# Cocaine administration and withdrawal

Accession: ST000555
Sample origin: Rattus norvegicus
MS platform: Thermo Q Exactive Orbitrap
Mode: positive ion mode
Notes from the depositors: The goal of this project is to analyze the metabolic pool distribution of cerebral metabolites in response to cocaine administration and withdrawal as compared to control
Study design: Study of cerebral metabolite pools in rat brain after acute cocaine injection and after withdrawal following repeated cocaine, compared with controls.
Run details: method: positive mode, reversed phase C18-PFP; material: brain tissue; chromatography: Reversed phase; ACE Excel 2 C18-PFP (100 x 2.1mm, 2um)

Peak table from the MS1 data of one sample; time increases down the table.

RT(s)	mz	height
49	606.7	5.2e4
49	309.1	4.4e4
49	775.7	8.9e4
49	428.7	8.2e4
49	774.9	4.9e4
49	428.1	3.6e4
50	189.2	6.0e4
50	325.1	4.2e4
50	365.2	3.9e4
50	276.2	3.3e4
50	171.2	1.3e5
50	203.1	1.2e5
50	678.9	1.1e5
50	602.8	6.6e4
50	348.8	5.2e4
50	809.9	1.5e5
51	322.8	7.3e4
51	473.1	5.1e4
51	115.2	4.2e4
51	269.1	3.5e4
51	319.7	3.3e4
52	123.1	8.9e4
52	212.2	6.1e4
52	246.2	3.8e4
52	192.1	7.1e4
52	410.2	4.8e4
53	135.1	1.2e5
53	321.8	5.8e4
53	391.1	5.6e4
53	196.1	3.1e4
53	130.2	6.4e4
53	251.2	3.9e4
53	413.7	3.2e4
54	351.2	7.9e4
54	89.3	3.3e4
54	666.1	9.5e4
54	129.2	9.2e4
54	648.8	7.4e4
54	764.7	6.2e4
54	853.6	3.5e4
55	267.2	1.0e5
55	180.1	8.0e4
55	249.2	8.9e4
55	143.2	4.9e4
55	337.2	3.9e4
56	391.1	5.9e4
56	433.9	1.2e5
56	416.8	6.8e4
56	194.2	4.3e4
57	141.1	1.1e5
57	257.1	7.2e4
57	256.1	3.8e4
57	130.6	1.3e5
57	154.2	9.5e4
57	666.1	6.9e4
57	683.3	6.5e4
57	648.8	5.6e4
57	348.2	4.3e4
57	139.2	3.9e4
57	260.2	3.7e4
58	247.2	5.5e4
58	456.0	4.3e4
58	209.9	1.2e5
58	261.9	7.7e4
58	534.0	6.0e4
59	521.9	4.8e4
59	179.0	4.7e4
59	360.2	6.1e4
59	360.7	1.4e5
59	388.9	4.2e4
59	112.2	3.4e4
59	319.0	3.2e4
60	205.2	5.7e4
60	425.0	4.5e4
60	263.0	3.2e4
60	265.1	4.8e4
60	233.1	4.4e4
61	157.2	3.5e4
61	219.1	1.4e5
61	946.0	9.4e4
61	242.6	3.5e4
62	926.8	3.2e4
62	148.1	8.5e4
62	166.2	4.1e4
62	882.0	4.0e4
62	182.0	3.3e4
63	225.0	4.9e4
63	224.3	4.2e4
63	139.2	5.5e4
63	567.6	4.6e4
64	845.3	1.1e5
64	848.0	7.6e4
64	641.7	6.7e4
64	810.8	5.3e4
64	454.2	8.2e4
64	247.1	7.1e4
65	167.1	1.4e5
65	227.5	7.5e4
65	242.2	3.9e4
65	184.1	3.3e4
65	256.2	1.5e5
65	335.8	4.0e4
65	162.2	3.7e4
65	230.0	3.3e4
65	204.2	8.7e4
66	203.2	1.0e5
66	108.2	1.0e5
66	259.0	3.3e4
66	109.0	1.2e5
66	997.3	4.6e4
66	292.2	4.3e4
67	503.5	5.0e4
67	187.1	4.7e4
67	371.0	4.4e4
67	927.9	4.3e4
67	185.1	1.4e5
67	352.8	1.0e5
67	933.3	1.0e5
67	925.1	6.5e4
67	671.1	6.3e4
67	941.7	4.6e4
67	858.0	4.0e4
67	369.7	3.7e4
67	327.9	5.7e4
67	839.8	5.6e4
67	838.8	4.0e4
67	849.1	3.3e4
68	107.2	1.5e5
68	136.2	8.6e4
68	824.2	5.6e4
68	487.6	4.9e4
68	655.5	4.5e4
68	984.1	4.2e4
68	487.8	7.7e4
68	652.3	5.5e4
68	655.3	5.2e4
68	908.8	4.4e4
68	212.9	4.3e4
68	906.1	3.4e4
69	198.1	1.3e5
69	485.2	1.1e5
69	653.3	1.1e5
69	982.1	5.8e4
69	988.0	3.9e4
69	485.7	3.2e4
69	979.3	3.1e4
69	296.9	1.2e5
69	133.2	7.8e4
69	300.0	6.3e4
69	293.9	4.9e4
69	286.0	1.2e5
69	316.9	1.2e5
69	261.2	9.2e4
69	333.1	4.2e4
69	296.3	3.7e4
69	333.9	3.5e4
70	250.2	1.4e5
70	454.1	8.5e4
70	262.2	6.2e4
70	289.0	5.4e4
70	215.2	4.9e4
70	375.2	4.3e4
70	285.4	4.1e4
70	284.3	3.9e4
70	415.7	1.4e5
70	258.1	6.7e4
70	415.1	4.3e4
70	350.0	4.3e4
70	113.2	6.4e4
70	189.1	4.4e4
71	88.2	8.3e4
71	80.3	4.8e4
71	111.0	4.2e4
72	227.5	6.0e4
73	286.5	8.6e4
73	228.2	3.2e4
74	324.0	1.0e5
74	338.3	3.3e4
74	666.3	7.0e4
74	211.1	4.8e4
74	739.8	4.5e4
74	649.1	4.4e4
74	677.5	4.4e4
74	684.6	3.7e4
74	372.0	3.6e4
74	758.5	3.5e4
74	657.9	1.5e5
74	756.1	1.2e5
74	666.6	1.2e5
74	738.5	5.8e4
74	648.8	4.8e4
74	209.9	3.2e4
75	748.2	1.5e5
75	318.1	8.2e4
75	829.8	6.8e4
75	729.9	4.9e4
75	346.2	1.5e5
75	144.3	6.9e4
75	460.1	6.3e4
75	838.5	5.2e4
